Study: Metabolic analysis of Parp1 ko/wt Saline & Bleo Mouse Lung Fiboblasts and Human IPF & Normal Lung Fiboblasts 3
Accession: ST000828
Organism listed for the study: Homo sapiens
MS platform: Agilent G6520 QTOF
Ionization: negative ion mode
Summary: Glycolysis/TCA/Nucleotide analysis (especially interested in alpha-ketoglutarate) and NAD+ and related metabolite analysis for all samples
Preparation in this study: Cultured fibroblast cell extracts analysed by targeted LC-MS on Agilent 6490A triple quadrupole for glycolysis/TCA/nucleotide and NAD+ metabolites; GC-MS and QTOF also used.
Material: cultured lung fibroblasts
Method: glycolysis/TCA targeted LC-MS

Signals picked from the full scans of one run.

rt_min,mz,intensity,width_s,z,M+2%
2.12,754.604,3.0e3,16,1,-
2.12,720.644,2.7e3,22,1,-
2.12,620.588,2.6e3,19,1,-
2.12,713.561,2.3e3,21,-,-
2.12,626.709,1.5e3,17,-,-
2.12,491.342,1.5e3,25,-,-
2.12,401.327,1.3e3,8,-,-
2.12,672.616,1.3e3,20,-,-
2.12,823.605,1.1e3,13,-,-
2.14,358.295,3.1e3,26,-,-
2.14,639.523,2.7e3,18,-,-
2.14,881.023,2.7e3,42,-,-
2.14,619.583,2.2e3,22,-,-
2.14,541.366,2.1e3,28,-,-
2.14,1176.234,2.0e3,27,-,-
2.14,309.222,2.0e3,24,-,-
2.14,621.453,2.0e3,22,-,-
2.14,441.311,1.8e3,11,-,-
2.14,711.583,1.4e3,9,-,-
2.14,329.246,1.4e3,24,-,-
2.14,781.591,1.3e3,10,-,-
2.14,834.602,1.2e3,18,-,-
2.14,467.331,1.1e3,13,-,-
2.14,606.475,1.1e3,14,-,-
2.14,621.585,9.9e2,10,-,-
2.14,619.435,8.2e2,10,-,-
2.16,373.295,3.9e3,26,-,-
2.16,647.462,3.5e3,22,-,-
2.16,284.267,2.4e3,24,-,-
2.16,304.236,2.0e3,24,-,-
2.16,665.616,1.8e3,22,-,-
2.16,633.452,1.7e3,20,-,-
2.16,607.422,1.7e3,23,-,-
2.16,590.537,1.6e3,12,-,-
2.16,475.343,1.4e3,26,-,-
2.16,443.337,1.4e3,5,-,-
2.16,553.506,1.2e3,6,-,-
2.16,566.522,1.0e3,9,-,-
2.16,388.287,1.0e3,20,-,-
2.16,577.485,9.3e2,11,-,-
2.16,835.595,9.2e2,13,-,-
2.17,414.291,3.3e3,24,-,-
2.17,658.535,2.2e3,12,-,-
2.17,671.480,1.8e3,17,-,-
2.17,229.083,1.7e3,6,-,-
2.17,327.231,1.5e3,25,-,-
2.17,336.326,1.3e3,17,-,-
2.17,489.323,9.6e2,9,-,-
2.19,331.262,1.3e3,20,-,-
2.19,851.611,1.1e3,8,-,-
2.21,227.201,2.1e3,27,-,-
2.21,531.313,1.4e3,32,-,-
2.22,217.016,2.8e3,8,-,-
2.22,445.357,1.9e3,26,-,-
2.22,466.324,1.7e3,27,-,-
2.22,493.352,1.3e3,20,-,-
2.22,812.631,1.2e3,11,-,-
2.22,384.309,1.2e3,7,-,-
2.22,712.562,1.1e3,7,-,-
2.22,241.215,1.0e3,11,-,-
2.22,671.577,9.9e2,10,-,-
2.22,171.138,9.0e2,6,-,-
2.22,411.271,8.1e2,5,-,-
2.24,714.551,3.6e3,9,-,-
2.24,464.307,2.2e3,24,-,-
2.24,185.111,2.0e3,29,-,-
2.24,286.225,1.8e3,21,-,-
2.24,440.308,1.7e3,9,-,-
2.24,441.307,1.6e3,9,-,-
2.24,459.325,1.4e3,25,-,-
2.24,435.272,1.1e3,19,-,-
2.24,517.351,1.0e3,19,-,-
2.24,515.348,1.0e3,26,-,-
2.24,616.556,1.0e3,10,-,-
2.26,796.601,3.1e3,6,-,-
2.26,305.247,2.0e3,23,-,-
2.26,674.627,1.3e3,13,-,-
2.26,757.596,1.1e3,7,-,-
2.26,528.292,1.0e3,17,-,-
2.27,710.641,3.8e3,11,-,-
2.27,299.179,1.5e3,33,-,-
2.27,815.582,1.4e3,6,-,-
2.27,475.337,1.4e3,9,-,-
2.27,205.159,1.2e3,18,-,-
2.27,443.333,1.1e3,9,-,-
2.27,377.085,9.3e2,11,-,-
2.27,553.332,8.7e2,18,-,-
2.29,443.250,1.5e3,11,-,-
2.29,383.220,1.5e3,22,-,-
2.29,283.203,1.3e3,11,-,-
2.29,579.343,1.0e3,23,-,-
2.31,387.275,3.4e3,26,1,-
2.31,134.047,2.8e3,13,-,-
2.31,207.072,1.3e3,12,-,-
2.31,242.174,1.1e3,30,-,-
2.31,603.342,1.1e3,13,-,-
2.32,163.062,1.7e3,27,-,-
2.32,225.029,1.4e3,7,-,-
2.32,219.174,1.2e3,9,-,-
2.32,296.080,1.0e3,11,-,-
